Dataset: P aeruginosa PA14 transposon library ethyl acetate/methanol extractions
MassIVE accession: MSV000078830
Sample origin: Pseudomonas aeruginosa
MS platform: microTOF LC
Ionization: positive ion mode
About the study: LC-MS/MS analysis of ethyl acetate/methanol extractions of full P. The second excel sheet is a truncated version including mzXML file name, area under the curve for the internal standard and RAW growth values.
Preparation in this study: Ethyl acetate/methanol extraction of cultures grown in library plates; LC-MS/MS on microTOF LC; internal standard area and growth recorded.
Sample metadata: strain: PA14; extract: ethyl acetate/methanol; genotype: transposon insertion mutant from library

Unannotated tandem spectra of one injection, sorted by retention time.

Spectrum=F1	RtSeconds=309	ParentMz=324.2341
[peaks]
159.0616(0.292);160.0717(0.142);172.0726(0.883);178.0269(0.106);183.0647(0.183);
184.0753(0.406);185.0794(0.364);186.0947(0.161);190.0323(0.372);198.0907(0.475);
199.1005(0.167);212.1055(0.142);224.1051(0.111);324.2374(1.000)

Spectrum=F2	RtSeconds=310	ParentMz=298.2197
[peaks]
158.0600(0.023);159.0683(0.321);160.0744(0.020);168.0813(0.056);172.0756(0.197);
173.0825(0.037);184.0753(0.438);185.0830(0.230);186.0895(0.119);198.0884(0.037);
199.0957(0.018);298.2184(1.000)

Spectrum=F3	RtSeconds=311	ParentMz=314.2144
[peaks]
146.0604(0.184);158.0600(0.093);159.0686(0.300);162.0562(0.063);172.0770(0.185);
174.0584(0.099);175.0640(0.243);183.0676(0.053);184.0728(0.147);186.0853(0.113);
188.0712(0.141);198.0888(0.108);312.2227(0.083);314.2116(1.000)

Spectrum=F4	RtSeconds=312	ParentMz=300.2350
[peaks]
159.0679(0.195);160.0713(0.047);168.0797(0.028);172.0759(0.168);173.0800(0.039);
184.0764(0.192);185.0825(0.104);186.0917(0.033);198.0928(0.018);298.2187(0.395);
300.2341(1.000)

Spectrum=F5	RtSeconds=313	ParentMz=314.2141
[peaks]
146.0615(0.117);158.0569(0.101);159.0676(0.400);160.0726(0.070);162.0520(0.134);
172.0738(0.169);175.0624(0.246);184.0760(0.130);185.0787(0.103);186.0861(0.082);
188.0724(0.210);198.0919(0.314);240.1375(0.109);314.2113(1.000)

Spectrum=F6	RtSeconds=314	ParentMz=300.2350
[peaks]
132.0839(0.008);146.0606(0.009);159.0683(0.171);160.0737(0.024);172.0752(0.114);
173.0812(0.022);176.0718(0.009);184.0768(0.070);185.0827(0.034);187.0922(0.014);
214.1230(0.008);228.1390(0.010);298.2190(0.123);300.2341(1.000)

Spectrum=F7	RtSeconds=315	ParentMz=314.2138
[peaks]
146.0622(0.083);158.0585(0.076);159.0676(0.289);162.0566(0.109);172.0773(0.057);
174.0560(0.079);175.0617(0.270);176.0677(0.080);184.0753(0.166);188.0716(0.203);
189.0792(0.078);198.0913(0.148);312.2016(0.115);314.2111(1.000)

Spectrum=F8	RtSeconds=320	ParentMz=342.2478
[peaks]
158.0574(0.148);159.0693(0.213);171.0668(0.074);172.0734(0.119);174.0584(0.074);
175.0590(0.119);184.0813(0.091);196.0723(0.137);198.0841(0.063);212.1086(0.062);
260.1620(0.057);324.2372(0.089);340.2274(0.236);342.2433(1.000)

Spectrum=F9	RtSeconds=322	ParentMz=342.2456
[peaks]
130.0696(0.089);158.0637(0.176);159.0671(0.542);163.0513(0.095);172.0729(0.200);
184.0737(0.182);185.0816(0.133);188.0678(0.119);196.0748(0.135);198.0920(0.151);
212.1054(0.170);324.2259(0.119);340.2282(0.287);342.2435(1.000)

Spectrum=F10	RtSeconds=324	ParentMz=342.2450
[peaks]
146.0603(0.105);158.0601(0.105);159.0676(0.339);172.0767(0.243);183.0695(0.083);
184.0769(0.117);186.0922(0.140);188.0739(0.074);198.0873(0.074);200.1045(0.106);
215.0838(0.076);267.1477(0.108);340.2238(0.248);342.2431(1.000)

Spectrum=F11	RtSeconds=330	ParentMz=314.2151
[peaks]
119.0739(0.088);146.0592(0.078);160.0666(0.088);162.0517(0.076);172.0686(0.146);
174.0583(0.120);175.0629(0.449);186.0570(0.173);187.0552(0.098);201.0894(0.081);
212.0659(0.110);279.9879(0.098);312.2289(0.259);314.2159(1.000)

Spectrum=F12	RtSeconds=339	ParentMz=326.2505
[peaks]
103.0047(0.092);120.0492(0.116);145.0449(0.116);159.0629(0.157);167.0798(0.126);
184.0758(0.505);185.0809(0.508);186.0882(0.102);190.0300(0.109);198.0900(0.119);
200.1070(0.119);214.1215(0.119);256.1262(0.119);326.2481(1.000)

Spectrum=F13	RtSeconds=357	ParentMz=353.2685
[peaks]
121.1133(0.076);123.1207(0.091);159.0716(0.133);172.0749(1.000);173.0836(0.208);
184.0767(0.095);185.0812(0.083);186.0885(0.151);214.1218(0.080);242.1469(0.129);
273.2031(0.106);284.2054(0.125);298.2142(0.095);350.3522(0.087)

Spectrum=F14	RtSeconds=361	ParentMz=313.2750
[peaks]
128.0496(0.271);146.0608(0.263);147.0693(0.203);158.0926(0.263);168.0791(0.220);
174.0746(0.186);175.0598(1.000);186.0631(0.246);187.0556(0.220);188.0725(0.432);
202.0842(0.263);203.0946(0.169);214.0854(0.186);230.1175(0.280)

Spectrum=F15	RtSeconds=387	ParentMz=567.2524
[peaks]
129.1118(0.051);209.1889(0.046);247.2398(0.128);263.0383(0.056);265.2523(0.118);
283.2682(0.061);286.1865(0.054);294.0639(1.000);295.0663(0.229);296.0693(0.126);
322.0524(0.057);508.2434(0.046);533.2354(0.064);567.2557(0.317)

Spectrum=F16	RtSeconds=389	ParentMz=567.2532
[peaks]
265.2576(0.040);266.0695(0.045);294.0619(1.000);295.0672(0.183);327.0358(0.049);
523.2653(0.055);567.2464(0.140)

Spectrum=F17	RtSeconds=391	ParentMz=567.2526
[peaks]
163.1508(0.047);266.0658(0.047);294.0627(1.000);295.0616(0.187);296.0695(0.040);
368.3467(0.046);567.2495(0.319)

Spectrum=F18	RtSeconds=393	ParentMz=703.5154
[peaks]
288.1901(0.073);293.2385(0.086);297.1481(0.076);299.2614(0.092);306.2931(0.121);
350.1501(0.076);421.1086(0.086);430.1822(0.089);563.5030(0.190);572.3130(0.073);
591.3992(0.124);591.5635(0.073);659.2957(0.076);703.5186(1.000)

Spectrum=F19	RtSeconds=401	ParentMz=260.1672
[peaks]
78.0038(0.033);133.0521(0.033);144.0412(0.034);146.0547(0.071);147.0672(0.069);
158.0599(0.035);162.0515(0.036);175.0630(0.378);176.0694(0.033);186.0569(0.137);
188.0710(0.104);202.0958(0.032);258.1253(0.036);260.1642(1.000)

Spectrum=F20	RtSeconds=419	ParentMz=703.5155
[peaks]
133.0965(0.057);163.1408(0.064);188.1027(0.111);322.1694(0.154);329.2489(0.098);
367.1378(0.066);416.3086(0.074);465.3100(0.066);479.2678(0.129);563.5038(0.076);
564.4927(0.064);591.3829(0.445);592.3837(0.170);703.5115(1.000)

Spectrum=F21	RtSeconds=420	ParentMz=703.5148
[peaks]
194.0238(0.048);203.0493(0.048);222.1717(0.058);258.9612(0.051);286.1714(0.087);
322.1605(0.089);350.1581(0.077);462.2867(0.072);462.4286(0.049);479.2600(0.083);
480.2679(0.060);591.3768(0.162);613.0263(0.058);703.5193(1.000)

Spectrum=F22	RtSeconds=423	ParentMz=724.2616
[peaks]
415.1010(0.092);667.2039(0.093);669.1974(0.048);683.2357(0.603);684.2376(0.199);
685.2375(0.303);685.4391(1.000);686.2316(0.096);686.4400(0.323)

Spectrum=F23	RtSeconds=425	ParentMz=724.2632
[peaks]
667.2054(0.076);683.2341(0.526);684.2335(0.180);685.2269(0.220);685.4362(1.000);
686.2319(0.044);686.4412(0.320)

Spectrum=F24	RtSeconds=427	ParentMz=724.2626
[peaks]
683.2345(0.262);684.2379(0.085);685.2270(0.099);685.4387(1.000);686.4404(0.352);
687.4359(0.050)

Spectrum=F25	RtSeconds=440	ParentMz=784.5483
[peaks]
87.0150(0.056);122.0987(1.000);123.0950(0.166);124.0820(0.137);206.0205(0.047);
251.1327(0.054);446.3543(0.054);452.2992(0.076);452.8009(0.049);495.2559(0.079);
554.4310(0.062);582.0060(0.061);607.3835(0.061);608.4092(0.047)

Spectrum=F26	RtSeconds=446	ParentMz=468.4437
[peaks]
84.0786(0.119);85.1045(0.094);90.9827(0.065);123.1058(0.126);184.1707(0.097);
267.2604(0.132);311.2909(0.516);312.2867(0.310);328.3189(0.365);368.3486(1.000);
369.3591(0.239);373.3357(0.103);412.3613(0.097);465.3431(0.177)

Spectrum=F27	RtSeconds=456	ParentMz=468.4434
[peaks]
102.0874(0.073);103.0945(0.051);123.1125(0.085);146.0742(0.053);165.0825(0.051);
189.1688(0.045);207.1727(0.045);311.2898(0.500);312.2977(0.218);328.3105(0.232);
329.3303(0.079);368.3506(1.000);369.3478(0.118);412.3660(0.059)

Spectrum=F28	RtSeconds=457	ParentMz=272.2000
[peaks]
134.0527(0.072);159.0674(0.328);160.0742(0.070);172.0764(0.323);175.0706(0.129);
184.0748(0.259);185.0828(0.070);186.0910(0.149);188.0745(0.080);192.0640(0.099);
198.0882(0.082);199.0609(0.082);270.1819(0.301);272.1982(1.000)

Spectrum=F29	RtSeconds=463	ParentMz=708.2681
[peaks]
315.0470(0.054);317.0426(0.062);333.0619(0.077);335.0619(0.063);383.0816(0.117);
433.1206(0.077);533.2174(0.048);651.2073(0.183);653.2022(0.077);667.2371(1.000);
668.2405(0.330);669.2342(0.474);670.2430(0.113);685.2424(0.053)

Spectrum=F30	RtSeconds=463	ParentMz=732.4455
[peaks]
214.1599(0.091);258.1485(0.152);315.2262(0.067);316.0302(0.078);338.1214(0.074);
403.2062(0.083);426.1756(0.220);453.7516(0.067);470.2151(0.228);526.2712(0.515);
527.2740(0.198);621.3251(0.080);676.3771(0.124);732.4413(1.000)

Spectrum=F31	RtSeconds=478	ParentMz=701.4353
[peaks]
258.1507(0.050);419.2791(0.052);519.2714(0.048);549.6833(0.055);631.4516(0.043);
633.5355(0.055);659.5632(0.050);698.5352(0.043);701.4355(1.000)

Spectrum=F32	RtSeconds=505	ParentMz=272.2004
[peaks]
146.0680(0.074);158.0648(0.091);159.0687(0.349);172.0833(0.146);173.0817(0.094);
175.0664(0.180);183.0665(0.080);184.0771(0.231);185.0775(0.091);185.1942(0.083);
186.0819(0.083);202.0417(0.094);270.1833(0.406);272.2013(1.000)

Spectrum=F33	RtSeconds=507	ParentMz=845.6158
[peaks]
217.0883(0.141);219.0649(0.100);235.0982(0.208);261.0768(0.132);279.0848(0.295);
280.0871(0.116);288.1875(0.203);297.0978(0.243);621.3621(0.105);673.4670(0.157);
674.4786(0.159);733.4816(0.141);785.5695(0.130);845.6112(1.000)
